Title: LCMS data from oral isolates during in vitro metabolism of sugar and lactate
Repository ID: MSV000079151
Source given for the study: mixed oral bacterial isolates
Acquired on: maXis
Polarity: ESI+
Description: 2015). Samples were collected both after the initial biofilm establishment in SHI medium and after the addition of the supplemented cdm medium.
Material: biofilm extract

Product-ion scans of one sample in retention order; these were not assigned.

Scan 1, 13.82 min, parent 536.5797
107.9666 | 2.3
109.1028 | 5.5
136.1144 | 2.3
226.8745 | 2.8
252.2708 | 9.5
253.2716 | 3.6
256.2588 | 2.6
264.2684 | 100.0
265.2713 | 10.5
266.2699 | 3.5
282.2764 | 7.0
284.2966 | 15.9
285.2996 | 2.8
401.2734 | 2.7
401.9394 | 2.3
502.4952 | 4.2
503.5081 | 2.4
520.5085 | 35.4
521.5137 | 9.0
522.5095 | 2.5
533.3838 | 4.9
536.5760 | 65.8

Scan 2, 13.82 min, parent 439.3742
123.1151 | 14.2
143.0836 | 14.0
161.0932 | 13.3
191.1819 | 15.6
218.1881 | 11.6
236.9941 | 9.3
244.9802 | 9.3
247.1401 | 10.2
255.2180 | 11.6
258.9931 | 10.5
269.1640 | 11.6
285.2529 | 11.4
303.0028 | 11.2
323.2748 | 11.2
419.3283 | 10.9
419.3935 | 9.8
433.4647 | 12.3
436.6569 | 9.5
437.3237 | 11.9
437.3615 | 19.5
437.8430 | 10.5
439.3735 | 100.0

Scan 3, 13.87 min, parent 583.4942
177.9544 | 6.7
184.8889 | 7.8
188.1068 | 8.1
219.0591 | 6.8
226.9475 | 10.0
243.9431 | 11.8
255.2562 | 8.2
265.9575 | 8.1
309.9834 | 6.5
329.2493 | 9.5
357.1348 | 8.5
378.9120 | 7.7
447.9072 | 6.8
449.3404 | 7.2
515.2506 | 8.9
516.4439 | 9.3
518.9707 | 6.5
536.5875 | 8.4
580.3502 | 12.0
581.4684 | 8.6
581.9719 | 6.7
583.4908 | 100.0

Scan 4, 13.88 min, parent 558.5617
133.1035 | 11.4
158.9630 | 10.2
175.1540 | 9.2
177.1352 | 11.6
222.1837 | 9.0
226.9585 | 16.1
268.9388 | 8.6
270.9769 | 15.1
348.1843 | 11.4
352.9036 | 8.8
353.9155 | 9.0
362.9351 | 9.4
391.3765 | 11.0
403.2542 | 11.0
420.8743 | 11.2
448.0293 | 9.0
488.8100 | 10.4
517.0275 | 10.8
555.4103 | 17.7
556.4293 | 10.2
556.5647 | 16.5
558.5582 | 100.0

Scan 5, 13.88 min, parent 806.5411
115.9635 | 10.6
129.9878 | 11.8
156.0710 | 11.9
158.9759 | 11.3
173.0768 | 10.9
226.9527 | 20.3
260.8702 | 10.0
262.9412 | 12.4
267.1239 | 11.1
279.8669 | 12.9
359.2214 | 9.6
362.9275 | 10.1
365.1267 | 10.0
372.1876 | 9.8
407.2957 | 10.9
441.3062 | 14.2
603.9583 | 9.6
738.5519 | 100.0
739.5531 | 49.7
740.5559 | 15.0
803.6259 | 11.4
804.6328 | 24.5

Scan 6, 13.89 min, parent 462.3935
130.1626 | 9.8
158.9642 | 8.7
175.9530 | 7.7
187.8259 | 7.1
217.1546 | 8.9
226.9482 | 29.3
239.1099 | 7.7
255.9372 | 7.9
259.9293 | 7.3
265.9576 | 7.5
336.9278 | 11.0
418.2817 | 7.7
420.3417 | 10.4
421.2338 | 12.3
421.3607 | 9.2
422.9552 | 10.4
423.3277 | 13.1
459.4151 | 8.7
460.3240 | 7.9
460.3875 | 7.7
460.4130 | 15.0
462.3948 | 100.0

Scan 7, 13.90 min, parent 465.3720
155.0458 | 14.7
158.9617 | 12.0
170.0115 | 12.3
201.0728 | 15.0
211.0915 | 12.0
226.9571 | 33.2
242.2936 | 15.2
243.9379 | 13.1
270.9778 | 13.6
326.9135 | 13.6
362.9238 | 11.5
397.0746 | 13.9
398.9169 | 13.1
400.9427 | 12.3
420.3275 | 15.2
427.3131 | 11.8
445.4593 | 16.6
460.4145 | 12.0
462.3357 | 16.8
462.3958 | 39.3
463.3541 | 73.5
465.3704 | 100.0

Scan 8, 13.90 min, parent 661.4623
135.1071 | 11.5
150.1288 | 100.0
150.1585 | 13.3
151.1307 | 20.7
155.1053 | 10.5
169.1044 | 11.0
216.9259 | 12.6
231.1301 | 11.4
265.9576 | 9.8
298.0933 | 11.5
340.2015 | 12.2
341.2025 | 10.8
342.2051 | 10.0
373.1943 | 12.6
377.2066 | 9.8
467.3821 | 16.9
524.9271 | 11.0
541.3871 | 11.0
658.4462 | 10.3
659.4240 | 26.7
659.4870 | 10.3
661.4637 | 43.7

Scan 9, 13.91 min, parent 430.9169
135.1039 | 9.3
136.1121 | 11.3
140.8994 | 7.6
150.1267 | 10.0
158.9626 | 13.2
170.1178 | 9.3
172.9746 | 6.9
184.9863 | 11.1
226.9508 | 100.0
237.9939 | 12.5
251.1708 | 5.6
252.8801 | 6.9
291.2605 | 7.0
294.9402 | 9.2
320.8675 | 6.3
362.9274 | 6.7
365.1297 | 11.8
389.3644 | 7.4
428.3378 | 6.5
429.3177 | 20.1
429.3640 | 8.6
429.3929 | 9.7

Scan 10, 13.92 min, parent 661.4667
109.0988 | 13.2
132.9887 | 19.0
135.1029 | 13.4
150.1270 | 100.0
151.1330 | 22.9
243.9439 | 13.7
252.8686 | 15.7
271.1659 | 13.4
287.9617 | 12.7
305.0118 | 13.7
353.1404 | 17.1
370.1744 | 13.7
373.1999 | 14.6
383.1480 | 14.4
388.9509 | 13.0
509.8841 | 14.4
617.4830 | 12.7
618.4824 | 12.7
658.5983 | 17.4
659.4240 | 17.6
659.5049 | 13.2
661.4608 | 78.2

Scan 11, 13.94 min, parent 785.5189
120.9648 | 21.2
184.0724 | 18.0
200.1282 | 22.2
200.9511 | 19.3
226.9547 | 58.2
239.9782 | 21.9
255.0525 | 17.7
265.9641 | 17.3
270.9727 | 17.3
330.2464 | 18.3
378.9153 | 22.6
441.2222 | 17.3
463.2495 | 18.6
491.3604 | 18.3
497.3651 | 18.3
523.9332 | 24.2
602.1835 | 20.6
652.9009 | 19.0
673.9686 | 28.4
718.6112 | 24.5
763.4916 | 19.0
785.5123 | 100.0

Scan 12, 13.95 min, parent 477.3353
109.1007 | 46.1
134.9766 | 36.9
135.0017 | 100.0
139.0110 | 38.3
173.0766 | 39.7
175.1565 | 38.3
216.9220 | 36.2
226.9593 | 51.8
242.2836 | 41.8
251.0490 | 46.8
270.9815 | 30.5
283.1959 | 31.2
364.1718 | 30.5
416.9756 | 36.2
435.3766 | 30.5
474.3711 | 33.3
474.4664 | 53.2
475.3158 | 44.7
475.3627 | 31.9
475.4678 | 46.1
475.5074 | 52.5
477.3417 | 98.6

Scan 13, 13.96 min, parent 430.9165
158.9621 | 45.2
208.8937 | 11.6
225.8859 | 8.2
226.9514 | 100.0
238.9308 | 9.4
265.9569 | 7.2
277.1760 | 8.4
294.9359 | 10.0
295.9454 | 9.6
312.3188 | 7.8
315.9980 | 11.4
323.1990 | 7.4
363.8107 | 6.8
404.8365 | 6.2
428.4318 | 7.6
429.2643 | 6.4
429.3071 | 10.6

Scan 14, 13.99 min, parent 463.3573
107.9706 | 12.2
129.9899 | 12.2
173.0765 | 10.4
213.0852 | 13.1
223.0385 | 8.1
226.9527 | 20.5
242.2803 | 20.3
268.9546 | 11.4
270.9751 | 10.6
273.8298 | 9.1
279.1710 | 9.8
325.8989 | 10.0
330.8795 | 8.5
394.2276 | 8.9
395.9246 | 8.7
416.9713 | 11.2
421.3474 | 8.3
423.3474 | 8.7
445.3324 | 9.6
461.3347 | 56.2
461.3987 | 10.0
463.3548 | 100.0

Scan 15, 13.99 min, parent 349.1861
130.9924 | 11.0
150.1227 | 7.8
164.1435 | 6.8
283.9363 | 3.6
337.1244 | 7.1
337.1719 | 7.6
347.2185 | 8.4
347.2956 | 6.7
347.3260 | 7.0
349.1836 | 100.0

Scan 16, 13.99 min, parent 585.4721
132.9885 | 9.7
136.1142 | 9.0
150.1286 | 10.3
158.9637 | 11.2
184.8832 | 10.8
226.9509 | 17.0
243.9450 | 9.4
251.1642 | 9.7
262.9472 | 10.7
282.1551 | 11.7
311.9256 | 9.7
315.1956 | 10.7
324.9045 | 9.6
382.9839 | 11.0
420.8777 | 10.8
513.4127 | 9.2
518.4712 | 12.5
552.3040 | 10.5
567.4765 | 9.4
582.2878 | 9.7
583.4727 | 18.1
585.4675 | 100.0

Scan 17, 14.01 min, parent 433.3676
90.9738 | 9.4
158.9638 | 11.4
217.1018 | 9.0
226.9505 | 52.7
227.9637 | 5.6
228.9564 | 6.5
250.0050 | 5.6
252.8831 | 10.1
269.2322 | 6.1
301.2037 | 10.6
320.8636 | 9.2
321.8590 | 5.6
358.0941 | 6.5
364.3312 | 9.9
365.1370 | 8.0
373.3406 | 6.3
388.9388 | 7.0
396.9789 | 6.5
430.3604 | 11.9
431.2565 | 7.0
431.3727 | 21.5
433.3666 | 100.0

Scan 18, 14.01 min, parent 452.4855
130.1216 | 15.3
136.0493 | 12.7
136.1120 | 15.0
150.1234 | 14.5
228.2312 | 27.2
229.2395 | 14.5
242.2898 | 11.7
243.2821 | 11.1
256.2622 | 35.0
259.9160 | 12.2
297.1898 | 13.2
362.9005 | 16.3
369.2596 | 18.1
381.3112 | 12.4
382.3028 | 9.6
400.9819 | 9.8
413.2492 | 9.3
432.4460 | 9.3
449.3187 | 9.8
450.2684 | 12.4
450.3362 | 11.1
452.4828 | 100.0

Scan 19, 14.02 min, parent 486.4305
148.9365 | 7.7
200.9483 | 8.6
216.9196 | 12.8
226.9527 | 14.5
227.9667 | 7.7
265.9636 | 6.5
281.2233 | 7.5
282.9436 | 8.4
302.9297 | 7.4
362.9308 | 6.8
421.9401 | 7.2
423.3680 | 9.8
441.3643 | 6.3
442.3976 | 6.8
443.3226 | 16.7
446.3411 | 7.4
464.3552 | 7.5
483.3568 | 6.8
484.3754 | 10.4
484.4148 | 8.9
484.8573 | 7.2
486.4286 | 100.0

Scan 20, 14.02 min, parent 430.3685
90.9790 | 10.0
150.9739 | 9.4
158.9633 | 16.3
159.9735 | 9.1
163.1530 | 8.3
217.1103 | 9.6
218.9234 | 9.8
226.9511 | 100.0
227.1561 | 4.4
227.7924 | 7.6
227.9427 | 5.9
243.9406 | 7.6
351.3622 | 9.6
361.9685 | 8.5
362.9165 | 5.4
373.3360 | 7.4
411.3620 | 5.7
413.2289 | 8.3
413.2573 | 5.4
427.3448 | 6.7
428.3010 | 15.4
430.3622 | 38.3

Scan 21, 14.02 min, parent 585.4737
134.9997 | 22.1
135.1084 | 12.0
141.0694 | 11.4
150.1241 | 22.9
173.0779 | 12.4
174.0887 | 14.3
175.9528 | 14.3
226.9450 | 17.6
243.9375 | 19.8
274.9277 | 12.6
311.9265 | 16.5
316.8727 | 10.5
346.0774 | 12.6
353.2598 | 10.7
379.9129 | 11.6
388.8524 | 11.4
443.0634 | 10.5
448.9599 | 14.5
450.0193 | 13.2
460.8922 | 14.5
581.4719 | 10.9
585.4709 | 100.0

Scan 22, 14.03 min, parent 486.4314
134.9999 | 5.2
147.1155 | 4.5
158.9605 | 3.9
211.0477 | 3.6
226.9444 | 13.1
282.8976 | 7.1
284.9130 | 4.2
396.9468 | 4.9
402.9803 | 5.6
420.8980 | 4.5
422.3405 | 4.0
428.3989 | 3.5
443.3145 | 4.9
444.3333 | 4.2
445.3323 | 7.6
446.0297 | 4.5
447.3456 | 4.5
448.3613 | 3.6
452.3440 | 4.7
483.3756 | 7.6
484.3046 | 3.9
486.4285 | 100.0

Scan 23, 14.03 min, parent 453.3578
102.0989 | 13.4
132.9862 | 8.0
134.0256 | 6.7
135.0043 | 9.9
163.0387 | 6.5
200.1987 | 8.3
216.9166 | 9.7
228.2641 | 10.7
229.2363 | 6.9
233.0001 | 10.1
256.2658 | 12.9
257.2660 | 7.3
271.2867 | 8.8
393.3231 | 7.8
411.3536 | 10.5
412.3431 | 7.5
433.3272 | 7.2
450.3257 | 8.0
450.3737 | 8.9
451.2901 | 7.2
451.3506 | 31.6
453.3549 | 100.0

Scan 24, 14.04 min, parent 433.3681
137.1447 | 12.6
159.9658 | 11.6
160.0665 | 15.1
173.0717 | 13.9
184.8926 | 12.4
217.1013 | 14.4
226.9531 | 54.8
227.9545 | 10.6
229.9420 | 11.1
231.0902 | 8.6
294.9363 | 12.1
303.2378 | 9.1
321.8659 | 13.4
369.9862 | 12.4
373.3396 | 27.8
389.3703 | 11.6
391.2930 | 10.9
393.9865 | 10.1
413.3905 | 13.4
430.3718 | 11.6
431.2954 | 10.9
433.3641 | 100.0

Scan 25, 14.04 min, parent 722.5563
187.1496 | 8.2
202.9874 | 7.9
208.8906 | 7.7
226.9481 | 14.7
243.9466 | 10.6
308.0916 | 8.3
336.9234 | 7.7
362.9246 | 10.4
380.9728 | 9.8
420.8939 | 8.3
421.8907 | 8.2
447.8958 | 10.3
515.8958 | 9.4
557.8884 | 8.3
657.4544 | 9.7
679.4523 | 8.0
685.4339 | 8.5
686.4406 | 11.8
719.5190 | 9.1
719.5678 | 11.6
720.0037 | 16.8
722.5483 | 100.0

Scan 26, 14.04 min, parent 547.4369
129.9875 | 27.0
131.0813 | 23.0
137.0096 | 20.7
184.8831 | 24.3
215.1819 | 21.2
216.9196 | 34.7
229.0074 | 31.5
243.9435 | 23.4
278.8751 | 26.1
296.3393 | 21.6
298.3437 | 25.7
311.9286 | 20.3
379.9131 | 20.7
408.0263 | 31.5
410.8598 | 22.1
493.0378 | 19.4
544.4325 | 19.8
545.1757 | 19.8
545.3604 | 39.6
545.5064 | 21.2
545.5475 | 22.1
547.4302 | 100.0

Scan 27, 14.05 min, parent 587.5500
134.9997 | 14.4
150.1256 | 27.2
153.9916 | 16.6
200.9565 | 15.1
216.9195 | 12.3
226.9475 | 20.1
228.9622 | 14.4
245.1510 | 12.8
247.9384 | 15.4
257.1095 | 12.8
267.0908 | 14.2
297.0042 | 13.0
302.9224 | 13.0
430.9193 | 14.0
447.3124 | 14.2
474.9515 | 13.7
520.8754 | 13.7
549.3424 | 19.2
583.9406 | 13.7
585.3775 | 14.4
585.4636 | 39.0
587.5504 | 100.0

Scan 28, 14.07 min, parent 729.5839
114.0531 | 12.9
117.0696 | 12.7
183.1283 | 12.9
264.2395 | 14.8
364.3612 | 13.4
431.9196 | 12.7
460.8788 | 19.6
548.9184 | 12.9
589.5300 | 14.6
589.5954 | 14.1
597.4937 | 15.3
671.5519 | 13.9
685.4191 | 14.6
687.4001 | 12.9
687.4485 | 19.9
714.5837 | 13.2
725.5626 | 13.2
726.5348 | 22.5
727.4734 | 14.1
727.4850 | 26.6
727.5514 | 24.4
729.5821 | 100.0

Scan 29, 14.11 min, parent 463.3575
107.9643 | 11.1
158.0185 | 9.7
158.9632 | 13.4
161.1333 | 11.1
210.2187 | 11.8
225.1238 | 9.9
226.9553 | 12.5
233.9154 | 13.2
270.9721 | 18.4
294.9446 | 11.1
299.1449 | 10.1
359.3112 | 12.5
364.1942 | 10.6
380.0334 | 11.6
395.1012 | 13.7
395.1803 | 11.8
402.3856 | 9.0
419.2826 | 13.0
423.2735 | 10.6
460.4232 | 25.2
461.3291 | 38.9
463.3524 | 100.0

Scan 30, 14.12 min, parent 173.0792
131.9668 | 9.7
135.1051 | 10.3
145.0743 | 11.0
150.9786 | 6.7
159.0917 | 30.8
160.1015 | 9.7
173.0790 | 100.0

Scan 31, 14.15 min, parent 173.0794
130.0534 | 10.6
134.0953 | 9.1
146.0818 | 8.8
148.9753 | 5.8
150.9738 | 7.6
158.0986 | 11.6
159.0532 | 7.8
159.0936 | 7.6
160.9667 | 5.2
173.0782 | 100.0

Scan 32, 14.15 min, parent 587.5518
119.0830 | 5.1
150.1270 | 5.6
203.0044 | 7.2
216.9271 | 8.2
217.1013 | 5.2
247.1819 | 6.9
250.1810 | 6.5
265.1851 | 5.3
266.1689 | 16.0
274.0735 | 5.4
285.2188 | 5.2
310.1351 | 5.7
314.9977 | 6.5
328.2239 | 5.2
382.9176 | 8.4
514.8251 | 6.4
532.0035 | 5.6
584.4587 | 5.8
585.2112 | 6.3
585.3798 | 6.6
585.4908 | 23.8
587.5471 | 100.0

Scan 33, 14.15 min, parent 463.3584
158.9605 | 14.3
179.1428 | 13.5
180.0977 | 12.6
200.9482 | 14.8
209.1956 | 12.9
218.9203 | 15.9
226.9471 | 13.2
242.2896 | 20.3
243.9315 | 12.9
270.3075 | 12.6
270.9918 | 11.8
296.3291 | 13.5
324.9008 | 12.1
394.0892 | 13.7
395.0063 | 17.9
419.3112 | 10.7
445.3449 | 14.0
460.3836 | 12.6
460.4263 | 10.7
461.3463 | 31.1
461.3890 | 21.7
463.3552 | 100.0

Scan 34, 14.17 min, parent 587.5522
135.0023 | 5.8
158.9682 | 4.8
189.1262 | 6.3
203.0641 | 5.0
217.1104 | 5.0
226.9498 | 7.2
233.0794 | 4.8
239.1773 | 5.3
244.9800 | 5.0
247.1772 | 27.8
266.1702 | 21.2
267.1780 | 11.5
281.2901 | 5.3
284.1884 | 5.4
299.1659 | 5.2
338.9396 | 4.8
486.3442 | 5.1
541.3957 | 4.8
584.2925 | 5.6
585.4976 | 91.2
585.5793 | 5.6
587.5487 | 100.0

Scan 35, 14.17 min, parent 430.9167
129.9900 | 9.5
135.0017 | 10.9
137.0959 | 9.7
158.9641 | 40.4
165.1293 | 9.0
210.9959 | 8.8
226.9508 | 100.0
227.8346 | 6.1
230.1082 | 11.1
318.9309 | 10.6
320.8673 | 6.6
356.3226 | 14.7
362.1579 | 7.1
362.9301 | 11.3
362.9689 | 8.3
374.3058 | 8.0
406.3200 | 8.0
411.3540 | 10.4
415.2179 | 9.4
415.3030 | 12.0
428.3080 | 8.3
429.3259 | 16.3

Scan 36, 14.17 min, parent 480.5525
135.0021 | 4.9
142.1542 | 6.4
171.0586 | 7.8
208.8908 | 5.6
217.1074 | 10.0
226.9583 | 6.1
228.2605 | 6.4
282.2790 | 4.9
285.9219 | 6.6
298.3472 | 5.3
420.8821 | 5.4
432.8638 | 5.4
439.1303 | 5.9
439.3556 | 4.3
441.1323 | 5.7
441.1846 | 4.9
477.4841 | 5.7
478.2498 | 6.7
478.3278 | 12.3
478.5371 | 6.3
478.9769 | 7.5
480.5497 | 100.0

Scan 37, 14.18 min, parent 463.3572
135.0000 | 27.9
158.9660 | 33.3
216.1847 | 23.7
223.1249 | 28.3
226.9486 | 91.3
227.9570 | 26.9
242.2798 | 62.5
256.9120 | 21.9
256.9408 | 25.6
270.9751 | 25.6
294.9366 | 23.7
326.8736 | 25.1
328.9277 | 21.9
343.8999 | 21.9
403.2968 | 21.5
424.9585 | 19.6
437.8968 | 24.7
448.1637 | 25.6
457.9149 | 20.1
461.3358 | 73.0
461.3831 | 19.6
463.3543 | 100.0

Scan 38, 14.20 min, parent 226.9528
81.9006 | 33.7
90.9790 | 39.1
111.0762 | 37.3
111.1146 | 43.8
116.9514 | 32.6
142.1613 | 26.0
143.9561 | 26.0
158.9641 | 100.0
166.0565 | 24.3
167.1405 | 14.8
182.0878 | 33.7
187.1281 | 32.0
208.1609 | 24.8
211.1231 | 17.8
225.1349 | 30.8

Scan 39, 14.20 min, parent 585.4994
150.1315 | 7.9
158.9649 | 7.5
189.1426 | 6.7
226.9489 | 7.9
243.9360 | 10.9
248.1826 | 13.6
251.1802 | 6.9
266.1683 | 13.7
299.1625 | 7.1
303.2382 | 6.9
345.1859 | 7.1
352.8972 | 6.9
379.9197 | 13.8
446.8923 | 7.9
447.9044 | 12.2
520.3676 | 6.9
582.5717 | 10.9
582.6149 | 7.0
582.9032 | 13.2
583.4519 | 14.2
583.8742 | 6.6
585.4942 | 100.0

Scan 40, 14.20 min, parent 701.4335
111.0866 | 6.0
135.1154 | 6.7
150.1267 | 15.9
158.9657 | 5.9
184.0707 | 15.1
226.9500 | 13.7
227.9578 | 5.8
330.1160 | 5.8
362.9196 | 7.4
430.9135 | 17.8
473.3488 | 5.7
499.8895 | 5.5
500.1431 | 5.7
603.4346 | 5.6
632.5483 | 6.1
633.2592 | 7.7
646.3626 | 9.6
669.9711 | 6.3
670.4807 | 11.6
699.0074 | 5.8
699.5106 | 7.0
701.4301 | 100.0

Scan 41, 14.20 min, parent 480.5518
134.9998 | 4.4
150.1266 | 4.0
174.0809 | 5.6
176.9522 | 6.0
177.0501 | 4.4
206.8908 | 4.6
211.0277 | 4.9
218.9205 | 5.6
228.2674 | 6.5
257.1354 | 5.7
330.2068 | 4.4
344.8753 | 6.3
406.2278 | 4.9
410.3940 | 6.0
433.0709 | 5.3
441.3226 | 4.9
461.3369 | 4.6
477.3494 | 4.3
478.3108 | 9.6
478.3545 | 4.3
478.5415 | 5.3
480.5505 | 100.0

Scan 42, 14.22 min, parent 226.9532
97.1039 | 29.9
109.1006 | 40.3
123.0796 | 29.2
126.9671 | 43.5
155.0678 | 35.1
158.9624 | 100.0
166.1666 | 27.9
167.1382 | 33.8
183.0919 | 37.0
184.2030 | 36.4
185.2053 | 43.5
193.1541 | 32.5
211.1281 | 33.1
224.2021 | 39.0
225.1246 | 42.9
225.1896 | 34.4

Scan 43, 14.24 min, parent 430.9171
135.1038 | 8.5
149.0288 | 4.7
158.9644 | 10.7
165.0962 | 7.8
169.0007 | 8.1
175.1117 | 3.5
201.1317 | 5.4
203.1123 | 4.6
205.1197 | 6.0
226.9503 | 100.0
228.9526 | 8.1
260.9921 | 6.7
275.2083 | 4.0
294.9297 | 6.0
311.2966 | 5.5
331.1367 | 4.6
363.0029 | 4.6
428.2427 | 5.6
428.3951 | 5.9
428.7412 | 7.9
429.3178 | 9.4
429.3679 | 12.8

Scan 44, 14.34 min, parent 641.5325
135.0066 | 17.0
136.1166 | 11.6
150.1265 | 24.4
151.1304 | 11.4
216.9231 | 11.6
230.0205 | 12.7
283.2611 | 18.2
340.2031 | 11.7
357.2057 | 11.9
358.2144 | 13.6
359.2210 | 37.5
395.0856 | 11.0
441.3515 | 11.0
475.2093 | 18.6
477.4055 | 11.4
576.4866 | 17.4
599.4705 | 14.6
600.4708 | 11.4
601.4874 | 18.0
639.4028 | 14.8
639.5170 | 53.8
641.5355 | 100.0

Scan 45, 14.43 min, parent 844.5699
134.0970 | 6.8
150.1267 | 100.0
151.1308 | 13.8
152.1317 | 6.7
200.9480 | 7.0
226.9489 | 14.5
239.2354 | 6.4
255.9492 | 7.0
265.9569 | 10.3
299.1277 | 5.9
301.8946 | 6.2
362.9229 | 7.5
431.1714 | 6.8
448.9562 | 6.7
480.5500 | 5.9
490.8659 | 7.3
574.8341 | 9.7
707.5087 | 5.9
718.4663 | 7.5
775.5511 | 7.1
842.1705 | 7.0
844.5610 | 12.3

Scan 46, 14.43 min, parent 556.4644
135.0050 | 49.7
136.1072 | 29.7
151.0031 | 27.4
158.9676 | 28.6
217.9995 | 36.6
226.9550 | 56.0
243.9497 | 28.0
257.1478 | 28.6
265.9536 | 30.9
266.9705 | 29.7
271.2506 | 32.0
284.9162 | 26.9
302.0018 | 30.9
352.8970 | 81.7
486.3655 | 28.6
513.3088 | 29.2
553.1694 | 34.9
553.3519 | 34.9
553.4596 | 33.7
554.5042 | 28.0
554.5531 | 32.6
556.4638 | 100.0

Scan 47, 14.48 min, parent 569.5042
135.0021 | 8.9
158.9644 | 31.7
163.1507 | 7.2
211.1260 | 8.5
226.9490 | 39.9
294.9371 | 14.9
295.9355 | 8.8
296.3430 | 6.9
313.3365 | 6.7
325.2240 | 7.0
360.3271 | 11.5
362.9258 | 33.3
364.9355 | 8.3
430.9107 | 26.8
431.9161 | 7.0
455.1423 | 9.1
458.2684 | 8.0
479.4021 | 10.8
489.9718 | 7.3
566.5670 | 7.3
567.4985 | 8.8
569.5027 | 100.0

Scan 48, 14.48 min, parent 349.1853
129.9922 | 7.7
150.1252 | 11.1
164.1451 | 10.0
184.0697 | 7.4
197.9802 | 6.3
209.0260 | 9.3
214.9983 | 8.3
216.0384 | 4.9
234.0922 | 7.7
279.0897 | 9.8
311.2368 | 7.6
347.1880 | 13.2
347.3320 | 6.7
349.1823 | 100.0

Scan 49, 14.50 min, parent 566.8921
135.0020 | 28.5
135.1084 | 9.7
148.9291 | 13.7
158.9651 | 22.2
160.9591 | 14.6
226.9523 | 100.0
263.2506 | 10.4
264.2719 | 10.1
282.2854 | 11.6
294.9406 | 35.4
295.9451 | 12.0
298.3401 | 9.4
362.9249 | 50.0
363.9177 | 11.8
364.9256 | 17.7
409.3218 | 9.4
423.3432 | 12.7
430.9126 | 48.8
450.3864 | 11.1
498.9022 | 10.1
564.6061 | 32.3
566.8935 | 10.4

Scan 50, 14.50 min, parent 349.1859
150.1362 | 7.8
151.1646 | 7.9
158.9631 | 7.0
164.1453 | 9.9
216.0411 | 4.5
232.0533 | 5.2
296.1133 | 11.8
322.1481 | 11.6
335.2925 | 5.0
346.0883 | 5.8
347.1628 | 7.0
347.1962 | 5.8
349.1820 | 100.0
